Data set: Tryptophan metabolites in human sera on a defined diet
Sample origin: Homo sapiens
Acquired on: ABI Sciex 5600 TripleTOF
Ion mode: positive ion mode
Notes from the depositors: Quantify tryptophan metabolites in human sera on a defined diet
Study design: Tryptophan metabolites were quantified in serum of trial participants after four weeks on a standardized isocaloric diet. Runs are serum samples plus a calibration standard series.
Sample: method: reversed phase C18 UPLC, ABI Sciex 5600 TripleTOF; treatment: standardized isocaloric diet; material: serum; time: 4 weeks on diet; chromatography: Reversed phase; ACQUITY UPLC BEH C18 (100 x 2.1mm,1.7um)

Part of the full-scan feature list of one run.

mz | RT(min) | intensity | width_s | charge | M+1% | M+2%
111.090 | 12.77 | 1.0e2 | 12 | - | - | -
364.325 | 12.80 | 7.7e2 | 16 | - | - | -
252.260 | 12.80 | 5.1e2 | 23 | - | - | -
356.331 | 12.80 | 2.1e2 | 14 | - | - | -
181.140 | 12.80 | 1.7e2 | 37 | - | - | -
251.264 | 12.80 | 1.6e2 | 39 | - | - | -
280.294 | 12.88 | 5.4e2 | 23 | - | - | -
439.380 | 12.88 | 3.7e2 | 14 | - | - | -
456.407 | 12.88 | 3.2e2 | 14 | - | - | -
212.187 | 12.88 | 2.0e2 | 14 | - | - | -
495.317 | 12.92 | 7.7e2 | 14 | - | - | -
455.316 | 12.92 | 6.6e2 | 11 | - | - | -
214.203 | 12.92 | 4.6e2 | 28 | - | - | -
352.259 | 12.92 | 3.1e2 | 14 | - | - | -
374.304 | 12.92 | 2.9e2 | 9 | - | - | -
489.378 | 12.92 | 2.9e2 | 12 | - | - | -
490.357 | 12.92 | 2.6e2 | 21 | - | - | -
396.287 | 12.92 | 2.5e2 | 23 | - | - | -
136.125 | 12.92 | 2.3e2 | 124 | - | - | -
332.317 | 12.92 | 1.8e2 | 11 | - | - | -
200.185 | 12.92 | 1.7e2 | 25 | - | - | -
380.322 | 12.96 | 5.0e2 | 7 | - | - | -
183.156 | 12.96 | 1.4e2 | 30 | - | - | -
307.186 | 12.96 | 1.4e2 | 32 | - | - | -
239.188 | 13.00 | 8.6e2 | 9 | - | - | -
432.360 | 13.00 | 7.1e2 | 12 | - | - | -
209.212 | 13.00 | 4.9e2 | 14 | - | - | -
359.368 | 13.00 | 3.4e2 | 16 | - | - | -
383.344 | 13.00 | 3.2e2 | 32 | - | - | -
351.220 | 13.00 | 3.0e2 | 23 | - | - | -
186.167 | 13.00 | 2.5e2 | 18 | - | - | -
191.199 | 13.00 | 1.7e2 | 23 | - | - | -
195.158 | 13.03 | 8.2e2 | 12 | - | - | -
239.226 | 13.03 | 7.8e2 | 9 | - | - | -
415.314 | 13.03 | 6.7e2 | 12 | - | - | -
221.213 | 13.03 | 6.5e2 | 7 | - | - | -
295.224 | 13.03 | 6.3e2 | 11 | - | - | -
267.187 | 13.03 | 5.9e2 | 12 | - | - | -
407.375 | 13.03 | 4.0e2 | 16 | - | - | -
203.201 | 13.03 | 2.8e2 | 12 | - | - | -
272.289 | 13.03 | 2.6e2 | 16 | - | - | -
177.145 | 13.03 | 2.5e2 | 18 | - | - | -
227.190 | 13.03 | 2.5e2 | 23 | - | - | -
163.128 | 13.03 | 2.4e2 | 16 | - | - | -
357.266 | 13.03 | 2.0e2 | 14 | - | - | -
397.430 | 13.03 | 2.0e2 | 48 | - | - | -
447.439 | 13.03 | 1.8e2 | 23 | - | - | -
469.425 | 13.03 | 1.2e2 | 21 | - | - | -
229.168 | 13.07 | 5.6e2 | 14 | - | - | -
251.227 | 13.07 | 3.7e2 | 39 | - | - | -
313.180 | 13.07 | 3.0e2 | 51 | - | - | -
419.298 | 13.07 | 2.5e2 | 28 | - | - | -
358.347 | 13.11 | 5.2e2 | 80 | - | - | -
291.190 | 13.11 | 4.7e2 | 14 | - | - | -
335.259 | 13.11 | 4.0e2 | 16 | - | - | -
404.322 | 13.11 | 3.8e2 | 14 | - | - | -
337.206 | 13.11 | 3.3e2 | 44 | - | - | -
377.310 | 13.11 | 3.0e2 | 9 | - | - | -
185.137 | 13.11 | 2.4e2 | 18 | - | - | -
301.176 | 13.11 | 1.9e2 | 30 | - | - | -
370.356 | 13.11 | 1.8e2 | 18 | - | - | -
139.124 | 13.11 | 1.4e2 | 14 | - | - | -
297.202 | 13.11 | 1.4e2 | 32 | - | - | -
67.033 | 13.15 | 5.7e2 | 23 | - | - | -
423.287 | 13.15 | 5.5e2 | 34 | - | - | -
425.817 | 13.15 | 4.4e2 | 11 | - | - | -
444.853 | 13.15 | 4.4e2 | 18 | - | - | -
340.323 | 13.15 | 4.1e2 | 41 | - | - | -
135.129 | 13.15 | 4.1e2 | 14 | - | - | -
479.389 | 13.15 | 2.6e2 | 41 | - | - | -
403.827 | 13.15 | 2.3e2 | 32 | - | - | -
488.886 | 13.15 | 2.2e2 | 14 | - | - | -
273.200 | 13.15 | 2.1e2 | 60 | - | - | -
365.273 | 13.15 | 1.9e2 | 44 | - | - | -
255.187 | 13.15 | 1.9e2 | 23 | - | - | -
115.974 | 13.15 | 1.7e2 | 14 | - | - | -
390.818 | 13.15 | 1.6e2 | 41 | - | - | -
123.092 | 13.15 | 1.5e2 | 11 | - | - | -
307.189 | 13.15 | 1.4e2 | 11 | - | - | -
353.236 | 13.19 | 5.8e2 | 14 | - | - | -
269.205 | 13.19 | 5.0e2 | 14 | - | - | -
403.799 | 13.19 | 4.5e2 | 11 | - | - | -
392.306 | 13.19 | 3.9e2 | 9 | - | - | -
285.236 | 13.19 | 3.6e2 | 44 | - | - | -
114.101 | 13.19 | 2.9e2 | 16 | - | - | -
435.291 | 13.19 | 2.9e2 | 14 | - | - | -
255.223 | 13.19 | 2.8e2 | 16 | - | - | -
150.142 | 13.19 | 2.5e2 | 46 | - | - | -
225.208 | 13.19 | 2.2e2 | 11 | - | - | -
363.258 | 13.19 | 2.1e2 | 46 | - | - | -
309.203 | 13.19 | 2.0e2 | 25 | - | - | -
321.244 | 13.19 | 2.0e2 | 46 | - | - | -
421.268 | 13.19 | 1.9e2 | 18 | - | - | -
95.093 | 13.19 | 1.8e2 | 14 | - | - | -
193.142 | 13.19 | 1.8e2 | 28 | - | - | -
136.074 | 13.19 | 1.6e2 | 14 | - | - | -
207.197 | 13.19 | 1.4e2 | 16 | - | - | -
359.265 | 13.23 | 7.4e2 | 11 | 2 | 24 | -
362.309 | 13.23 | 6.8e2 | 18 | - | - | -
219.198 | 13.23 | 5.9e2 | 11 | - | - | -
